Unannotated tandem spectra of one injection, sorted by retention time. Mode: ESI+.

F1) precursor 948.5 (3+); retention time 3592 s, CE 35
| m/z | rel. int. |
|---|---|
| 1855.3 | 487 |
| 1860.7 | 136 |
| 1887.3 | 178 |
| 1919.3 | 140 |
| 1920.9 | 200 |
| 1935.7 | 178 |
| 1951.9 | 107 |
| 1958.7 | 654 |
| 1961.6 | 999 |
| 1975.7 | 104 |
| 1977.1 | 146 |
| 1983.8 | 348 |
| 1985.1 | 472 |
| 1998.2 | 122 |

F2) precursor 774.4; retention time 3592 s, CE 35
| m/z | rel. int. |
|---|---|
| 529.3 | 999 |

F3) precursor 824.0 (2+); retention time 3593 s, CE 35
| m/z | rel. int. |
|---|---|
| 583.4 | 258 |
| 682.5 | 150 |
| 725.0 | 149 |
| 725.7 | 89 |
| 765.4 | 198 |
| 774.4 | 999 |
| 806.3 | 80 |
| 810.0 | 119 |
| 922.6 | 182 |
| 965.6 | 162 |
| 1046.7 | 78 |
| 1064.7 | 463 |
| 1151.7 | 175 |
| 1252.6 | 220 |

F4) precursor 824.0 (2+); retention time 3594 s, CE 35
| m/z | rel. int. |
|---|---|
| 583.5 | 420 |
| 682.5 | 184 |
| 724.9 | 243 |
| 725.5 | 156 |
| 765.5 | 230 |
| 774.5 | 999 |
| 806.4 | 155 |
| 815.1 | 149 |
| 922.6 | 303 |
| 965.6 | 201 |
| 1064.6 | 464 |
| 1065.6 | 112 |
| 1151.6 | 178 |
| 1252.6 | 245 |

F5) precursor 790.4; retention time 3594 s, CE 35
| m/z | rel. int. |
|---|---|
| 338.2 | 43 |
| 351.1 | 41 |
| 526.2 | 44 |
| 544.3 | 459 |
| 545.4 | 999 |
| 767.3 | 84 |
| 775.9 | 103 |

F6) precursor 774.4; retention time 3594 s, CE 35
| m/z | rel. int. |
|---|---|
| 477.2 | 80 |
| 529.4 | 999 |
| 659.6 | 56 |
| 670.2 | 48 |
| 676.8 | 133 |
| 685.9 | 248 |
| 686.5 | 60 |
| 709.6 | 69 |
| 732.0 | 55 |
| 734.7 | 52 |
| 738.5 | 179 |
| 756.4 | 55 |
| 758.2 | 297 |
| 761.2 | 110 |

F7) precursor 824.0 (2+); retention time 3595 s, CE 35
| m/z | rel. int. |
|---|---|
| 583.4 | 347 |
| 682.5 | 188 |
| 724.8 | 230 |
| 725.6 | 227 |
| 765.6 | 252 |
| 774.5 | 999 |
| 806.5 | 272 |
| 809.7 | 110 |
| 815.1 | 127 |
| 922.7 | 226 |
| 965.5 | 179 |
| 1064.7 | 631 |
| 1151.6 | 130 |
| 1252.8 | 334 |

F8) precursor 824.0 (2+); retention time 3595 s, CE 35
| m/z | rel. int. |
|---|---|
| 583.4 | 320 |
| 682.5 | 163 |
| 715.9 | 122 |
| 724.8 | 187 |
| 725.5 | 263 |
| 765.6 | 273 |
| 774.5 | 999 |
| 806.4 | 96 |
| 922.5 | 251 |
| 965.6 | 167 |
| 1064.5 | 482 |
| 1065.6 | 137 |
| 1151.7 | 151 |
| 1252.7 | 198 |

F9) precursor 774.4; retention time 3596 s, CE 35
| m/z | rel. int. |
|---|---|
| 529.4 | 999 |

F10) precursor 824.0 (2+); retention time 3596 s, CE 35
| m/z | rel. int. |
|---|---|
| 583.4 | 330 |
| 584.5 | 119 |
| 682.6 | 132 |
| 725.0 | 103 |
| 725.6 | 306 |
| 774.7 | 999 |
| 806.5 | 156 |
| 922.4 | 164 |
| 965.5 | 136 |
| 1064.6 | 342 |
| 1065.7 | 174 |
| 1151.6 | 104 |
| 1252.5 | 150 |
| 1253.6 | 107 |

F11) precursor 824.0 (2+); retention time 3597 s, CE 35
| m/z | rel. int. |
|---|---|
| 583.4 | 247 |
| 682.5 | 124 |
| 725.2 | 333 |
| 765.7 | 232 |
| 774.7 | 999 |
| 806.7 | 122 |
| 815.2 | 128 |
| 922.5 | 191 |
| 965.5 | 163 |
| 1064.6 | 364 |
| 1065.6 | 135 |
| 1151.6 | 117 |
| 1252.6 | 142 |
| 1253.6 | 107 |

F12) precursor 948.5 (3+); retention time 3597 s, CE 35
| m/z | rel. int. |
|---|---|
| 792.5 | 141 |
| 863.4 | 174 |
| 868.2 | 304 |
| 923.8 | 999 |
| 927.5 | 126 |
| 991.3 | 848 |
| 992.0 | 193 |
| 1026.6 | 472 |
| 1027.2 | 652 |
| 1148.7 | 161 |
| 1311.5 | 284 |
| 1963.8 | 228 |
| 1982.4 | 433 |
| 2000.0 | 429 |

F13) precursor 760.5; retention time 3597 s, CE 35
| m/z | rel. int. |
|---|---|
| 406.2 | 345 |
| 701.0 | 268 |
| 726.6 | 334 |
| 734.5 | 547 |
| 735.4 | 559 |
| 736.8 | 767 |
| 739.2 | 999 |
| 740.3 | 462 |
| 741.5 | 373 |
| 744.7 | 290 |
| 745.5 | 236 |
| 747.4 | 976 |
| 749.3 | 503 |
| 751.1 | 644 |

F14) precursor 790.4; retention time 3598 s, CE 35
| m/z | rel. int. |
|---|---|
| 429.9 | 136 |
| 443.6 | 232 |
| 544.3 | 342 |
| 545.4 | 999 |
| 546.2 | 368 |
| 671.8 | 326 |
| 711.2 | 409 |
| 715.1 | 236 |
| 725.5 | 287 |
| 751.9 | 380 |
| 758.2 | 211 |
| 771.7 | 316 |
| 773.3 | 611 |
| 779.5 | 571 |

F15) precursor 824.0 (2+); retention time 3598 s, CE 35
| m/z | rel. int. |
|---|---|
| 583.4 | 362 |
| 682.5 | 119 |
| 725.3 | 297 |
| 765.8 | 268 |
| 774.7 | 999 |
| 806.7 | 130 |
| 814.9 | 113 |
| 922.5 | 220 |
| 923.7 | 108 |
| 965.5 | 117 |
| 1064.6 | 460 |
| 1065.6 | 146 |
| 1252.6 | 231 |
| 1253.6 | 135 |

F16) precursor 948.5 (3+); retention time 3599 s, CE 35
| m/z | rel. int. |
|---|---|
| 868.2 | 201 |
| 923.9 | 999 |
| 991.4 | 647 |
| 1026.8 | 609 |
| 1027.5 | 193 |
| 1311.5 | 230 |
| 1911.5 | 201 |
| 1933.2 | 132 |
| 1962.6 | 427 |
| 1968.9 | 129 |
| 1979.1 | 350 |
| 1989.4 | 318 |
| 1996.1 | 335 |
| 1999.4 | 417 |

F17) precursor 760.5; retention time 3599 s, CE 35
| m/z | rel. int. |
|---|---|
| 405.6 | 38 |
| 515.4 | 999 |
| 593.9 | 31 |
| 726.8 | 46 |
| 739.2 | 39 |
| 740.9 | 97 |
| 745.2 | 67 |
| 746.5 | 33 |
| 747.2 | 72 |
| 748.7 | 96 |
| 751.1 | 30 |

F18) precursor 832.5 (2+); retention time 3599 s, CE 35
| m/z | rel. int. |
|---|---|
| 759.4 | 306 |
| 767.1 | 231 |
| 867.6 | 424 |
| 871.1 | 262 |
| 900.8 | 511 |
| 911.2 | 999 |
| 911.8 | 434 |
| 914.4 | 295 |
| 933.1 | 493 |
| 1019.6 | 240 |
| 1042.3 | 371 |
| 1060.0 | 266 |
| 1070.9 | 270 |
| 1111.4 | 270 |

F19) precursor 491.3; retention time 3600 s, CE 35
| m/z | rel. int. |
|---|---|
| 195.2 | 361 |
| 286.2 | 428 |
| 329.4 | 540 |
| 360.6 | 496 |
| 378.2 | 530 |
| 411.0 | 352 |
| 433.4 | 699 |
| 443.2 | 348 |
| 456.1 | 428 |
| 464.5 | 999 |
| 471.4 | 496 |
| 474.1 | 596 |
| 475.8 | 683 |
| 476.5 | 474 |

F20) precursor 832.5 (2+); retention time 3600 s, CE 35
| m/z | rel. int. |
|---|---|
| 768.6 | 310 |
| 797.5 | 329 |
| 807.5 | 391 |
| 812.2 | 289 |
| 814.1 | 282 |
| 819.3 | 333 |
| 863.3 | 428 |
| 911.5 | 999 |
| 927.5 | 287 |
| 933.8 | 420 |
| 941.3 | 284 |
| 961.0 | 357 |
| 985.4 | 361 |
| 1007.1 | 288 |

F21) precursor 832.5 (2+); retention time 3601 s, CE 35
| m/z | rel. int. |
|---|---|
| 656.4 | 181 |
| 718.1 | 156 |
| 804.8 | 147 |
| 810.0 | 139 |
| 810.6 | 181 |
| 813.6 | 304 |
| 851.4 | 158 |
| 864.0 | 254 |
| 880.8 | 145 |
| 882.1 | 164 |
| 884.0 | 278 |
| 911.6 | 235 |
| 924.3 | 322 |
| 933.0 | 999 |

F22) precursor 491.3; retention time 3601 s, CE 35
| m/z | rel. int. |
|---|---|
| 291.3 | 454 |
| 327.3 | 404 |
| 376.3 | 393 |
| 379.4 | 490 |
| 403.3 | 340 |
| 405.9 | 609 |
| 436.3 | 343 |
| 446.3 | 449 |
| 448.4 | 999 |
| 449.4 | 442 |
| 464.5 | 326 |
| 473.8 | 594 |
| 474.8 | 561 |
| 484.0 | 367 |

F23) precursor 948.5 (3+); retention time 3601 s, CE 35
| m/z | rel. int. |
|---|---|
| 642.5 | 456 |
| 868.5 | 331 |
| 923.8 | 346 |
| 939.3 | 322 |
| 1013.0 | 324 |
| 1026.7 | 999 |
| 1039.8 | 406 |
| 1901.4 | 793 |
| 1925.4 | 335 |
| 1933.9 | 325 |
| 1947.6 | 586 |
| 1953.8 | 475 |
| 1965.9 | 373 |
| 1991.3 | 381 |

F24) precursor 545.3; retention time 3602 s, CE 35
| m/z | rel. int. |
|---|---|
| 317.1 | 48 |
| 341.0 | 42 |
| 387.3 | 313 |
| 413.3 | 129 |
| 430.3 | 126 |
| 431.3 | 999 |
| 439.4 | 60 |
| 441.1 | 160 |
| 457.4 | 333 |
| 483.3 | 42 |
| 499.4 | 62 |
| 501.4 | 636 |
| 509.1 | 62 |
| 527.3 | 181 |

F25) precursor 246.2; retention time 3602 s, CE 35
| m/z | rel. int. |
|---|---|
| 132.0 | 54 |
| 133.1 | 36 |
| 200.1 | 92 |
| 201.0 | 626 |
| 229.0 | 999 |

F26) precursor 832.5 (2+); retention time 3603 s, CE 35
| m/z | rel. int. |
|---|---|
| 790.9 | 474 |
| 795.1 | 392 |
| 802.5 | 450 |
| 803.5 | 592 |
| 816.2 | 424 |
| 890.6 | 859 |
| 907.0 | 394 |
| 911.5 | 999 |
| 914.3 | 471 |
| 925.3 | 511 |
| 927.6 | 476 |
| 935.8 | 435 |
| 951.4 | 589 |
| 967.3 | 711 |

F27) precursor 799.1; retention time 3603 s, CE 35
| m/z | rel. int. |
|---|---|
| 405.9 | 325 |
| 632.9 | 312 |
| 684.4 | 304 |
| 701.6 | 404 |
| 702.6 | 476 |
| 763.9 | 272 |
| 779.0 | 999 |
| 779.8 | 345 |
| 784.8 | 348 |

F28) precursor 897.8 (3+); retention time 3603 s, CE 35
| m/z | rel. int. |
|---|---|
| 769.5 | 305 |
| 1887.6 | 313 |
| 1935.8 | 474 |
| 1957.2 | 625 |
| 1960.0 | 840 |
| 1962.3 | 320 |
| 1966.5 | 693 |
| 1969.6 | 495 |
| 1971.0 | 332 |
| 1972.0 | 999 |
| 1990.4 | 405 |
| 1991.3 | 848 |
| 1993.7 | 395 |
| 1996.0 | 570 |

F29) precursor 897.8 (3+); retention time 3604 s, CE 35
| m/z | rel. int. |
|---|---|
| 672.4 | 63 |
| 858.7 | 130 |
| 881.6 | 79 |
| 1008.5 | 179 |
| 1231.4 | 108 |
| 1885.3 | 61 |
| 1929.3 | 187 |
| 1954.9 | 500 |
| 1971.0 | 651 |
| 1973.0 | 192 |
| 1973.9 | 84 |
| 1984.2 | 999 |
| 1988.9 | 272 |
| 1990.0 | 69 |

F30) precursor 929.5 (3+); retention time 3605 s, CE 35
| m/z | rel. int. |
|---|---|
| 1903.5 | 172 |
| 1907.8 | 186 |
| 1912.3 | 267 |
| 1923.5 | 158 |
| 1925.4 | 311 |
| 1927.7 | 147 |
| 1958.9 | 198 |
| 1960.0 | 486 |
| 1962.2 | 168 |
| 1968.4 | 999 |
| 1981.9 | 149 |
| 1990.4 | 510 |
| 1997.0 | 272 |
| 1999.0 | 497 |

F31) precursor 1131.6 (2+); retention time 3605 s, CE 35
| m/z | rel. int. |
|---|---|
| 1821.4 | 141 |
| 1847.0 | 272 |
| 1920.3 | 405 |
| 1928.7 | 281 |
| 1933.2 | 126 |
| 1959.5 | 102 |
| 1966.1 | 170 |
| 1967.0 | 292 |
| 1975.5 | 95 |
| 1977.4 | 999 |
| 1979.3 | 301 |
| 1983.2 | 820 |
| 1986.3 | 135 |
| 1995.4 | 137 |

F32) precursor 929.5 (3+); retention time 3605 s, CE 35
| m/z | rel. int. |
|---|---|
| 874.3 | 293 |
| 941.4 | 236 |
| 990.9 | 493 |
| 1026.5 | 570 |
| 1148.6 | 326 |
| 1926.0 | 254 |
| 1938.7 | 760 |
| 1944.0 | 480 |
| 1959.7 | 773 |
| 1966.9 | 466 |
| 1971.0 | 250 |
| 1979.4 | 536 |
| 1984.8 | 276 |
| 1998.3 | 999 |

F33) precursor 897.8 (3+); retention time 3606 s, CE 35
| m/z | rel. int. |
|---|---|
| 858.8 | 320 |
| 874.3 | 287 |
| 1062.8 | 154 |
| 1231.2 | 180 |
| 1851.3 | 117 |
| 1924.7 | 262 |
| 1954.3 | 127 |
| 1964.4 | 109 |
| 1968.5 | 999 |
| 1971.4 | 141 |
| 1976.3 | 191 |
| 1982.3 | 155 |
| 1987.7 | 139 |
| 1989.5 | 235 |

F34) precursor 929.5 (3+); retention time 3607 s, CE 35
| m/z | rel. int. |
|---|---|
| 735.5 | 261 |
| 794.5 | 249 |
| 874.4 | 444 |
| 941.5 | 260 |
| 991.0 | 999 |
| 1026.5 | 985 |
| 1311.1 | 276 |
| 1924.1 | 349 |
| 1939.3 | 248 |
| 1946.9 | 304 |
| 1954.2 | 513 |
| 1973.2 | 631 |
| 1977.6 | 887 |
| 1985.7 | 212 |

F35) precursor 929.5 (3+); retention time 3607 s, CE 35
| m/z | rel. int. |
|---|---|
| 874.8 | 106 |
| 1026.8 | 109 |
| 1792.3 | 102 |
| 1847.8 | 87 |
| 1898.1 | 93 |
| 1909.8 | 102 |
| 1930.5 | 659 |
| 1943.0 | 125 |
| 1955.4 | 182 |
| 1958.7 | 188 |
| 1989.4 | 453 |
| 1993.9 | 154 |
| 1997.7 | 89 |
| 1999.6 | 999 |

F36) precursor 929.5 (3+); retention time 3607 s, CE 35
| m/z | rel. int. |
|---|---|
| 899.9 | 192 |
| 1893.7 | 117 |
| 1917.4 | 210 |
| 1922.5 | 284 |
| 1945.8 | 439 |
| 1947.1 | 452 |
| 1951.1 | 122 |
| 1963.9 | 909 |
| 1973.8 | 243 |
| 1982.4 | 356 |
| 1984.3 | 687 |
| 1988.5 | 410 |
| 1990.9 | 715 |
| 1995.0 | 999 |

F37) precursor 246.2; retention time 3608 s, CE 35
| m/z | rel. int. |
|---|---|
| 132.1 | 44 |
| 133.0 | 46 |
| 200.2 | 77 |
| 201.0 | 634 |
| 229.0 | 999 |

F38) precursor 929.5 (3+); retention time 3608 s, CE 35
| m/z | rel. int. |
|---|---|
| 868.4 | 143 |
| 874.9 | 250 |
| 991.3 | 233 |
| 1026.8 | 360 |
| 1879.5 | 405 |
| 1948.7 | 790 |
| 1950.2 | 319 |
| 1952.5 | 394 |
| 1978.2 | 217 |
| 1982.7 | 208 |
| 1991.1 | 593 |
| 1995.4 | 381 |
| 1997.6 | 140 |
| 1998.5 | 999 |

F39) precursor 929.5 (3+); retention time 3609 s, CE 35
| m/z | rel. int. |
|---|---|
| 735.6 | 253 |
| 806.4 | 166 |
| 874.5 | 711 |
| 905.3 | 197 |
| 941.5 | 225 |
| 990.9 | 999 |
| 1026.4 | 848 |
| 1148.5 | 208 |
| 1311.1 | 201 |
| 1917.5 | 209 |
| 1924.0 | 188 |
| 1967.3 | 195 |
| 1979.7 | 527 |
| 1981.1 | 179 |

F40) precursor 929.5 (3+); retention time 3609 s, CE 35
| m/z | rel. int. |
|---|---|
| 735.5 | 153 |
| 794.4 | 132 |
| 806.4 | 214 |
| 874.6 | 598 |
| 905.4 | 85 |
| 941.4 | 168 |
| 991.1 | 999 |
| 1026.6 | 728 |
| 1148.6 | 118 |
| 1311.7 | 86 |
| 1906.3 | 101 |
| 1918.8 | 231 |
| 1981.1 | 96 |
| 1982.3 | 83 |

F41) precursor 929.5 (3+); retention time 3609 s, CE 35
| m/z | rel. int. |
|---|---|
| 914.0 | 327 |
| 1900.4 | 999 |
| 1911.8 | 265 |
| 1922.0 | 318 |
| 1949.1 | 258 |
| 1950.1 | 369 |
| 1956.3 | 461 |
| 1959.0 | 499 |
| 1959.7 | 272 |
| 1970.2 | 531 |
| 1975.6 | 467 |
| 1984.4 | 262 |
| 1985.5 | 336 |
| 1994.3 | 921 |

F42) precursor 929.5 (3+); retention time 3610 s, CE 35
| m/z | rel. int. |
|---|---|
| 735.4 | 275 |
| 794.8 | 164 |
| 806.5 | 213 |
| 868.2 | 176 |
| 874.7 | 999 |
| 905.5 | 146 |
| 942.0 | 142 |
| 990.9 | 715 |
| 991.5 | 705 |
| 1026.5 | 525 |
| 1027.2 | 652 |
| 1148.8 | 201 |
| 1311.4 | 348 |
| 1997.2 | 166 |

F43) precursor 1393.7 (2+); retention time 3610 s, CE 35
| m/z | rel. int. |
|---|---|
| 1803.0 | 74 |
| 1954.2 | 316 |
| 1959.9 | 103 |
| 1964.2 | 433 |
| 1965.6 | 148 |
| 1974.2 | 76 |
| 1982.0 | 80 |
| 1987.0 | 650 |
| 1988.4 | 253 |
| 1991.1 | 79 |
| 1994.8 | 999 |
| 1996.1 | 244 |
| 1997.1 | 283 |
| 1999.2 | 94 |

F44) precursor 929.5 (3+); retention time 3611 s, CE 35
| m/z | rel. int. |
|---|---|
| 1925.9 | 122 |
| 1928.3 | 199 |
| 1929.0 | 227 |
| 1957.6 | 93 |
| 1958.8 | 105 |
| 1967.6 | 441 |
| 1968.5 | 203 |
| 1971.5 | 228 |
| 1986.1 | 146 |
| 1990.4 | 999 |
| 1991.6 | 148 |
| 1995.9 | 223 |
| 1996.9 | 507 |
| 1999.8 | 189 |

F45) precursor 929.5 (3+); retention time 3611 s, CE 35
| m/z | rel. int. |
|---|---|
| 641.4 | 119 |
| 735.3 | 230 |
| 794.5 | 180 |
| 806.5 | 208 |
| 868.0 | 109 |
| 874.7 | 657 |
| 941.7 | 200 |
| 991.2 | 999 |
| 1026.4 | 393 |
| 1027.0 | 490 |
| 1148.4 | 115 |
| 1311.3 | 179 |
| 1982.2 | 105 |
| 1995.4 | 191 |

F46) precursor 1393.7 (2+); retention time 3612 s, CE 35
| m/z | rel. int. |
|---|---|
| 1453.0 | 87 |
| 1901.0 | 192 |
| 1902.5 | 124 |
| 1916.2 | 703 |
| 1920.0 | 302 |
| 1931.0 | 137 |
| 1945.1 | 417 |
| 1948.2 | 80 |
| 1951.7 | 229 |
| 1969.0 | 86 |
| 1975.3 | 370 |
| 1986.2 | 999 |
| 1992.5 | 515 |
| 1995.7 | 506 |

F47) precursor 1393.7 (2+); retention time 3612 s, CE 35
| m/z | rel. int. |
|---|---|
| 1821.6 | 153 |
| 1838.0 | 141 |
| 1912.1 | 470 |
| 1917.9 | 699 |
| 1931.0 | 432 |
| 1941.2 | 182 |
| 1942.4 | 153 |
| 1964.5 | 270 |
| 1966.5 | 259 |
| 1972.2 | 999 |
| 1979.2 | 265 |
| 1986.9 | 296 |
| 1987.6 | 671 |
| 1992.5 | 224 |

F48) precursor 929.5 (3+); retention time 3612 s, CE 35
| m/z | rel. int. |
|---|---|
| 735.4 | 258 |
| 806.5 | 230 |
| 875.1 | 999 |
| 942.0 | 302 |
| 991.5 | 733 |
| 992.1 | 870 |
| 1026.7 | 339 |
| 1027.5 | 789 |
| 1149.2 | 358 |
| 1312.0 | 338 |
| 1900.2 | 268 |
| 1952.1 | 317 |
| 1963.7 | 268 |
| 1985.7 | 449 |

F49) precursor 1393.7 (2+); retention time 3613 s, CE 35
| m/z | rel. int. |
|---|---|
| 1264.3 | 537 |
| 1435.1 | 338 |
| 1868.7 | 566 |
| 1875.8 | 467 |
| 1891.1 | 449 |
| 1925.7 | 956 |
| 1930.3 | 349 |
| 1939.5 | 391 |
| 1945.1 | 421 |
| 1974.1 | 664 |
| 1977.3 | 723 |
| 1984.5 | 999 |
| 1996.0 | 490 |
| 1997.1 | 343 |

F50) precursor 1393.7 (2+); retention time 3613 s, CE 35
| m/z | rel. int. |
|---|---|
| 1921.5 | 301 |
| 1927.3 | 560 |
| 1941.9 | 384 |
| 1944.9 | 489 |
| 1951.9 | 316 |
| 1953.3 | 246 |
| 1973.4 | 559 |
| 1975.1 | 343 |
| 1980.1 | 315 |
| 1982.4 | 999 |
| 1988.7 | 221 |
| 1992.7 | 364 |
| 1994.3 | 235 |
| 1995.7 | 295 |

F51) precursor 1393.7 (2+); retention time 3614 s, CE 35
| m/z | rel. int. |
|---|---|
| 1736.7 | 118 |
| 1894.8 | 259 |
| 1907.3 | 251 |
| 1920.0 | 999 |
| 1931.8 | 194 |
| 1948.7 | 653 |
| 1952.5 | 221 |
| 1960.7 | 133 |
| 1963.7 | 786 |
| 1969.3 | 105 |
| 1983.2 | 275 |
| 1988.5 | 427 |
| 1996.7 | 178 |
| 1998.7 | 483 |

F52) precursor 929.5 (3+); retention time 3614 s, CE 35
| m/z | rel. int. |
|---|---|
| 735.4 | 179 |
| 806.4 | 178 |
| 875.1 | 999 |
| 941.9 | 129 |
| 942.5 | 204 |
| 991.3 | 486 |
| 992.0 | 636 |
| 1027.2 | 847 |
| 1312.1 | 270 |
| 1933.5 | 117 |
| 1947.9 | 149 |
| 1975.5 | 119 |
| 1989.1 | 184 |
| 1995.4 | 111 |

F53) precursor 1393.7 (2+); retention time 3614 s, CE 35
| m/z | rel. int. |
|---|---|
| 1883.1 | 136 |
| 1885.6 | 96 |
| 1898.8 | 58 |
| 1904.9 | 54 |
| 1906.2 | 182 |
| 1906.8 | 126 |
| 1928.1 | 75 |
| 1961.2 | 76 |
| 1974.3 | 56 |
| 1979.8 | 999 |
| 1989.1 | 199 |
| 1991.3 | 132 |
| 1995.2 | 125 |
| 1998.5 | 67 |

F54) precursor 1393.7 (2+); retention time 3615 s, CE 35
| m/z | rel. int. |
|---|---|
| 1919.4 | 137 |
| 1923.7 | 150 |
| 1924.3 | 179 |
| 1938.1 | 112 |
| 1938.7 | 195 |
| 1963.2 | 219 |
| 1970.0 | 999 |
| 1973.8 | 597 |
| 1979.9 | 241 |
| 1982.6 | 121 |
| 1986.4 | 203 |
| 1987.5 | 260 |
| 1991.9 | 337 |
| 1993.5 | 778 |

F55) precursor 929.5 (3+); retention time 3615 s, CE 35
| m/z | rel. int. |
|---|---|
| 735.4 | 208 |
| 807.4 | 178 |
| 875.1 | 679 |
| 991.3 | 656 |
| 992.0 | 480 |
| 992.6 | 176 |
| 1027.2 | 999 |
| 1312.1 | 220 |
| 1943.9 | 437 |
| 1948.7 | 252 |
| 1982.3 | 306 |
| 1985.3 | 201 |
| 1995.8 | 191 |
| 1997.1 | 883 |

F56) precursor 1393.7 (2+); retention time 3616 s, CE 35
| m/z | rel. int. |
|---|---|
| 1907.7 | 197 |
| 1921.2 | 601 |
| 1942.4 | 677 |
| 1944.2 | 387 |
| 1947.4 | 564 |
| 1961.0 | 716 |
| 1962.1 | 234 |
| 1978.3 | 261 |
| 1983.3 | 999 |
| 1985.1 | 186 |
| 1987.7 | 276 |
| 1989.5 | 252 |
| 1992.4 | 470 |
| 1996.9 | 264 |

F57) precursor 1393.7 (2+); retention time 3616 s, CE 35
| m/z | rel. int. |
|---|---|
| 1885.5 | 173 |
| 1912.6 | 229 |
| 1925.5 | 272 |
| 1929.0 | 270 |
| 1933.0 | 169 |
| 1949.1 | 231 |
| 1958.3 | 208 |
| 1963.9 | 201 |
| 1966.3 | 270 |
| 1970.5 | 345 |
| 1983.1 | 999 |
| 1985.2 | 323 |
| 1992.7 | 301 |
| 1998.8 | 192 |

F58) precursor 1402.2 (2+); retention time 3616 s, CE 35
| m/z | rel. int. |
|---|---|
| 1900.4 | 780 |
| 1932.0 | 150 |
| 1940.3 | 249 |
| 1946.0 | 999 |
| 1957.2 | 255 |
| 1970.4 | 922 |
| 1973.9 | 166 |
| 1982.4 | 205 |
| 1984.1 | 471 |
| 1985.8 | 167 |
| 1986.7 | 313 |
| 1987.9 | 302 |
| 1989.9 | 201 |
| 1997.6 | 711 |

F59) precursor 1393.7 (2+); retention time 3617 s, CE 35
| m/z | rel. int. |
|---|---|
| 1921.9 | 177 |
| 1936.1 | 130 |
| 1955.0 | 123 |
| 1958.8 | 231 |
| 1968.3 | 207 |
| 1975.1 | 700 |
| 1977.4 | 68 |
| 1981.8 | 166 |
| 1983.6 | 78 |
| 1991.7 | 114 |
| 1992.6 | 999 |
| 1996.2 | 139 |
| 1997.9 | 55 |
| 1999.6 | 96 |

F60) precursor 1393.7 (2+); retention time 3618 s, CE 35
| m/z | rel. int. |
|---|---|
| 1761.6 | 542 |
| 1874.1 | 230 |
| 1926.9 | 330 |
| 1959.6 | 240 |
| 1973.6 | 532 |
| 1976.6 | 592 |
| 1977.7 | 999 |
| 1985.0 | 272 |
| 1987.7 | 305 |
| 1994.7 | 882 |
| 1995.9 | 296 |
| 1997.5 | 234 |
| 1998.8 | 494 |
| 1999.5 | 453 |

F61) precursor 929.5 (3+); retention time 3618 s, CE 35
| m/z | rel. int. |
|---|---|
| 875.3 | 266 |
| 991.8 | 246 |
| 992.5 | 220 |
| 1028.1 | 101 |
| 1922.9 | 137 |
| 1944.3 | 999 |
| 1954.0 | 428 |
| 1960.5 | 85 |
| 1968.6 | 179 |
| 1979.3 | 159 |
| 1981.2 | 91 |
| 1981.9 | 496 |
| 1991.0 | 143 |
| 1998.2 | 332 |

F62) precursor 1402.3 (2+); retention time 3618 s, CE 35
| m/z | rel. int. |
|---|---|
| 1912.1 | 175 |
| 1930.2 | 120 |
| 1940.4 | 241 |
| 1965.5 | 305 |
| 1967.6 | 292 |
| 1971.0 | 327 |
| 1974.4 | 138 |
| 1976.4 | 156 |
| 1980.7 | 286 |
| 1983.2 | 699 |
| 1987.5 | 999 |
| 1989.9 | 144 |
| 1994.6 | 706 |
| 1996.8 | 126 |

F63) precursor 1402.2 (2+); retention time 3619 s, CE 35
| m/z | rel. int. |
|---|---|
| 1884.5 | 999 |
| 1907.7 | 191 |
| 1918.2 | 433 |
| 1927.6 | 435 |
| 1934.3 | 301 |
| 1936.2 | 222 |
| 1942.5 | 673 |
| 1950.6 | 821 |
| 1954.3 | 297 |
| 1961.0 | 472 |
| 1967.6 | 267 |
| 1977.4 | 231 |
| 1989.8 | 502 |
| 1998.3 | 217 |

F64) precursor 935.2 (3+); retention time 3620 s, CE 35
| m/z | rel. int. |
|---|---|
| 822.7 | 76 |
| 1836.1 | 330 |
| 1874.6 | 427 |
| 1914.9 | 45 |
| 1948.7 | 45 |
| 1950.2 | 43 |
| 1970.6 | 110 |
| 1974.3 | 89 |
| 1978.3 | 87 |
| 1982.1 | 999 |
| 1988.0 | 409 |
| 1993.3 | 297 |
| 1996.4 | 311 |
| 1997.5 | 211 |

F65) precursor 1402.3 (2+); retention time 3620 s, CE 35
| m/z | rel. int. |
|---|---|
| 1862.6 | 79 |
| 1877.2 | 253 |
| 1896.3 | 83 |
| 1936.1 | 92 |
| 1938.0 | 120 |
| 1952.0 | 388 |
| 1965.3 | 146 |
| 1974.0 | 64 |
| 1977.3 | 99 |
| 1981.0 | 999 |
| 1981.9 | 451 |
| 1995.7 | 220 |
| 1997.3 | 66 |
| 1998.9 | 127 |

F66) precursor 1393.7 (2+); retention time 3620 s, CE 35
| m/z | rel. int. |
|---|---|
| 1778.4 | 274 |
| 1920.2 | 262 |
| 1929.5 | 405 |
| 1933.3 | 245 |
| 1950.4 | 537 |
| 1962.3 | 430 |
| 1964.0 | 698 |
| 1971.0 | 295 |
| 1972.3 | 630 |
| 1973.8 | 267 |
| 1975.7 | 432 |
| 1994.1 | 342 |
| 1996.6 | 999 |
| 1999.8 | 502 |

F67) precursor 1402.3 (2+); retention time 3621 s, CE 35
| m/z | rel. int. |
|---|---|
| 1407.9 | 96 |
| 1829.3 | 108 |
| 1856.3 | 95 |
| 1929.1 | 182 |
| 1930.0 | 254 |
| 1931.0 | 174 |
| 1954.9 | 77 |
| 1960.7 | 243 |
| 1968.9 | 715 |
| 1974.0 | 999 |
| 1979.5 | 264 |
| 1982.8 | 234 |
| 1989.6 | 104 |
| 1992.2 | 155 |

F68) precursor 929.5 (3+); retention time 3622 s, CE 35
| m/z | rel. int. |
|---|---|
| 875.3 | 619 |
| 992.2 | 655 |
| 1027.3 | 222 |
| 1028.1 | 327 |
| 1312.5 | 217 |
| 1893.0 | 497 |
| 1946.7 | 219 |
| 1954.4 | 387 |
| 1967.0 | 925 |
| 1982.9 | 262 |
| 1985.7 | 204 |
| 1988.9 | 999 |
| 1990.7 | 752 |
| 1997.5 | 435 |

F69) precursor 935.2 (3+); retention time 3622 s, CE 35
| m/z | rel. int. |
|---|---|
| 822.6 | 379 |
| 1883.7 | 229 |
| 1891.0 | 209 |
| 1907.9 | 821 |
| 1916.0 | 214 |
| 1926.2 | 348 |
| 1952.3 | 813 |
| 1955.3 | 206 |
| 1962.3 | 319 |
| 1982.6 | 207 |
| 1984.9 | 592 |
| 1989.2 | 396 |
| 1990.8 | 999 |
| 1996.2 | 322 |

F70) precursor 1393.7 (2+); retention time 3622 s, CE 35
| m/z | rel. int. |
|---|---|
| 1637.3 | 295 |
| 1813.2 | 396 |
| 1848.3 | 254 |
| 1858.8 | 229 |
| 1892.7 | 256 |
| 1903.7 | 231 |
| 1940.6 | 366 |
| 1943.6 | 241 |
| 1957.0 | 356 |
| 1968.1 | 999 |
| 1978.1 | 752 |
| 1979.9 | 538 |
| 1989.0 | 199 |
| 1997.4 | 515 |

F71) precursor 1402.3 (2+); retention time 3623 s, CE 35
| m/z | rel. int. |
|---|---|
| 1841.5 | 49 |
| 1859.9 | 52 |
| 1900.3 | 150 |
| 1927.8 | 219 |
| 1943.8 | 48 |
| 1946.3 | 52 |
| 1961.6 | 137 |
| 1963.6 | 62 |
| 1976.0 | 322 |
| 1978.4 | 53 |
| 1980.8 | 538 |
| 1989.1 | 999 |
| 1991.5 | 90 |
| 1996.3 | 122 |

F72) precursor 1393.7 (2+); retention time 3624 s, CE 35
| m/z | rel. int. |
|---|---|
| 1919.6 | 999 |
| 1926.3 | 163 |
| 1927.5 | 80 |
| 1929.3 | 149 |
| 1930.6 | 121 |
| 1946.7 | 167 |
| 1950.2 | 90 |
| 1954.2 | 138 |
| 1963.6 | 895 |
| 1973.3 | 404 |
| 1982.0 | 111 |
| 1985.1 | 293 |
| 1987.1 | 225 |
| 1994.0 | 87 |

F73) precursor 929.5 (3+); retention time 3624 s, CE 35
| m/z | rel. int. |
|---|---|
| 875.5 | 560 |
| 991.7 | 340 |
| 992.7 | 516 |
| 1028.1 | 359 |
| 1829.1 | 395 |
| 1868.2 | 553 |
| 1879.7 | 369 |
| 1915.6 | 842 |
| 1949.4 | 723 |
| 1957.1 | 389 |
| 1960.3 | 354 |
| 1974.5 | 999 |
| 1997.2 | 652 |
| 1999.1 | 381 |

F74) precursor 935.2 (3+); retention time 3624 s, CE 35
| m/z | rel. int. |
|---|---|
| 822.6 | 341 |
| 885.2 | 109 |
| 893.6 | 105 |
| 1900.4 | 264 |
| 1906.2 | 124 |
| 1930.1 | 130 |
| 1959.1 | 999 |
| 1966.6 | 108 |
| 1982.2 | 121 |
| 1986.0 | 319 |
| 1987.4 | 161 |
| 1991.0 | 750 |
| 1995.5 | 120 |
| 1999.7 | 827 |

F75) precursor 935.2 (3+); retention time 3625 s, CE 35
| m/z | rel. int. |
|---|---|
| 822.6 | 729 |
| 823.7 | 226 |
| 1897.8 | 213 |
| 1904.9 | 358 |
| 1913.0 | 227 |
| 1922.0 | 999 |
| 1938.4 | 250 |
| 1960.9 | 526 |
| 1972.0 | 657 |
| 1984.2 | 145 |
| 1988.4 | 294 |
| 1993.2 | 547 |
| 1996.6 | 210 |
| 1997.5 | 250 |

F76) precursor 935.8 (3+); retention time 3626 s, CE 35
| m/z | rel. int. |
|---|---|
| 822.5 | 391 |
| 1897.8 | 174 |
| 1907.0 | 145 |
| 1921.2 | 428 |
| 1939.5 | 157 |
| 1964.1 | 999 |
| 1972.0 | 168 |
| 1974.2 | 194 |
| 1977.0 | 132 |
| 1984.6 | 154 |
| 1990.1 | 234 |
| 1993.6 | 184 |
| 1994.9 | 189 |
| 1995.7 | 528 |

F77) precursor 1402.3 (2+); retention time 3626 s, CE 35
| m/z | rel. int. |
|---|---|
| 1449.2 | 512 |
| 1773.0 | 609 |
| 1908.9 | 345 |
| 1927.4 | 999 |
| 1944.4 | 461 |
| 1955.9 | 592 |
| 1964.3 | 682 |
| 1965.2 | 374 |
| 1968.7 | 759 |
| 1978.3 | 412 |
| 1994.1 | 669 |
| 1995.1 | 698 |
| 1996.2 | 462 |
| 1999.5 | 424 |

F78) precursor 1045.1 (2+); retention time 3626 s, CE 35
| m/z | rel. int. |
|---|---|
| 834.9 | 118 |
| 975.1 | 123 |
| 1912.7 | 116 |
| 1923.0 | 131 |
| 1937.7 | 225 |
| 1945.5 | 268 |
| 1966.6 | 999 |
| 1979.4 | 366 |
| 1984.2 | 341 |
| 1985.7 | 708 |
| 1991.3 | 140 |
| 1992.4 | 122 |
| 1997.4 | 140 |
| 1998.5 | 595 |

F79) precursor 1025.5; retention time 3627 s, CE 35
| m/z | rel. int. |
|---|---|
| 466.5 | 111 |
| 473.6 | 364 |
| 779.6 | 655 |
| 829.3 | 235 |
| 870.1 | 337 |
| 912.1 | 438 |
| 918.1 | 999 |
| 953.8 | 480 |
| 957.4 | 232 |
| 959.4 | 169 |
| 982.8 | 161 |
| 986.7 | 933 |
| 1008.3 | 269 |
| 1013.4 | 915 |

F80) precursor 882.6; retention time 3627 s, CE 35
| m/z | rel. int. |
|---|---|
| 668.6 | 230 |
| 770.4 | 233 |
| 810.5 | 810 |
| 811.6 | 323 |
| 819.9 | 242 |
| 837.3 | 305 |
| 859.7 | 259 |
| 862.0 | 259 |
| 863.0 | 348 |
| 866.0 | 276 |
| 868.9 | 999 |

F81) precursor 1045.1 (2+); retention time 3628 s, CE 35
| m/z | rel. int. |
|---|---|
| 834.0 | 88 |
| 947.2 | 92 |
| 963.7 | 81 |
| 980.6 | 91 |
| 981.2 | 139 |
| 988.7 | 238 |
| 1020.7 | 94 |
| 1031.2 | 82 |
| 1936.5 | 187 |
| 1954.6 | 142 |
| 1957.2 | 124 |
| 1966.1 | 625 |
| 1984.9 | 116 |
| 2000.0 | 999 |

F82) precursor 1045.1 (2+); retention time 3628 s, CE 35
| m/z | rel. int. |
|---|---|
| 1031.3 | 51 |
| 1821.1 | 52 |
| 1889.2 | 242 |
| 1930.0 | 59 |
| 1941.0 | 63 |
| 1949.5 | 79 |
| 1957.6 | 63 |
| 1962.2 | 306 |
| 1967.3 | 74 |
| 1968.0 | 999 |
| 1971.7 | 136 |
| 1978.4 | 300 |
| 1990.8 | 323 |
| 1991.6 | 177 |

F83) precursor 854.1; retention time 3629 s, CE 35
| m/z | rel. int. |
|---|---|
| 667.6 | 204 |
| 795.4 | 211 |
| 808.9 | 286 |
| 810.7 | 999 |
| 811.7 | 246 |
| 812.5 | 233 |
| 826.1 | 201 |
| 829.9 | 303 |
| 830.6 | 279 |
| 836.1 | 279 |
| 837.3 | 408 |
| 840.3 | 497 |
| 841.6 | 455 |
| 844.1 | 225 |

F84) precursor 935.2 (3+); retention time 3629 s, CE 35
| m/z | rel. int. |
|---|---|
| 822.6 | 322 |
| 823.7 | 162 |
| 1904.5 | 134 |
| 1941.1 | 117 |
| 1952.3 | 106 |
| 1952.9 | 605 |
| 1955.4 | 826 |
| 1968.3 | 155 |
| 1969.1 | 999 |
| 1974.1 | 221 |
| 1978.1 | 396 |
| 1979.4 | 294 |
| 1985.1 | 226 |
| 1994.0 | 136 |

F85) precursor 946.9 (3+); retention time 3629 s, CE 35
| m/z | rel. int. |
|---|---|
| 907.4 | 294 |
| 983.0 | 271 |
| 1304.1 | 201 |
| 1870.0 | 879 |
| 1913.1 | 411 |
| 1933.8 | 433 |
| 1975.7 | 478 |
| 1977.8 | 583 |
| 1985.0 | 191 |
| 1988.5 | 238 |
| 1991.0 | 201 |
| 1992.6 | 999 |
| 1993.8 | 180 |
| 1995.5 | 899 |

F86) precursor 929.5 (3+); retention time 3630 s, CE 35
| m/z | rel. int. |
|---|---|
| 735.3 | 300 |
| 806.3 | 238 |
| 874.4 | 454 |
| 941.5 | 434 |
| 990.9 | 999 |
| 1026.5 | 813 |
| 1311.2 | 213 |
| 1919.1 | 184 |
| 1966.5 | 205 |
| 1969.5 | 288 |
| 1981.2 | 346 |
| 1984.4 | 151 |
| 1991.6 | 153 |
| 1999.6 | 946 |

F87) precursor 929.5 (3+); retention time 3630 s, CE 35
| m/z | rel. int. |
|---|---|
| 570.4 | 114 |
| 641.4 | 112 |
| 735.4 | 213 |
| 794.5 | 125 |
| 806.5 | 380 |
| 874.6 | 817 |
| 941.5 | 169 |
| 990.9 | 566 |
| 991.5 | 490 |
| 1026.7 | 999 |
| 1149.2 | 132 |
| 1311.6 | 345 |
| 1981.2 | 122 |
| 1982.2 | 115 |

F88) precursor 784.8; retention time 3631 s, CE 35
| m/z | rel. int. |
|---|---|
| 684.8 | 559 |
| 720.6 | 484 |
| 728.4 | 383 |
| 741.2 | 485 |
| 745.6 | 669 |
| 763.1 | 541 |
| 765.3 | 513 |
| 766.9 | 376 |
| 771.0 | 999 |
| 773.8 | 876 |
| 776.0 | 435 |

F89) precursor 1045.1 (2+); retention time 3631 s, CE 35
| m/z | rel. int. |
|---|---|
| 777.6 | 321 |
| 834.9 | 357 |
| 980.8 | 586 |
| 988.7 | 649 |
| 1022.3 | 364 |
| 1031.2 | 357 |
| 1909.8 | 398 |
| 1928.5 | 821 |
| 1955.3 | 407 |
| 1969.9 | 639 |
| 1975.4 | 455 |
| 1978.4 | 330 |
| 1984.4 | 999 |
| 1991.7 | 333 |

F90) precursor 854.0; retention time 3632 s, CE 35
| m/z | rel. int. |
|---|---|
| 405.9 | 195 |
| 797.2 | 187 |
| 802.6 | 154 |
| 808.6 | 316 |
| 810.6 | 999 |
| 811.9 | 282 |
| 830.9 | 221 |
| 837.2 | 277 |
| 840.1 | 201 |
| 841.7 | 455 |

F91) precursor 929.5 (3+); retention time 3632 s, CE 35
| m/z | rel. int. |
|---|---|
| 874.5 | 306 |
| 990.8 | 320 |
| 1026.5 | 416 |
| 1875.9 | 244 |
| 1918.8 | 193 |
| 1958.7 | 276 |
| 1960.1 | 295 |
| 1960.7 | 999 |
| 1969.9 | 239 |
| 1975.1 | 209 |
| 1977.3 | 399 |
| 1981.5 | 188 |
| 1982.8 | 211 |
| 1995.7 | 823 |

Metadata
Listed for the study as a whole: food metagenome, blank sample
Instrument: LTQ-FT (Thermo Fisher Scientific)
Sample: food: Cheese (Parmesan); organism: food metagenome
Dataset: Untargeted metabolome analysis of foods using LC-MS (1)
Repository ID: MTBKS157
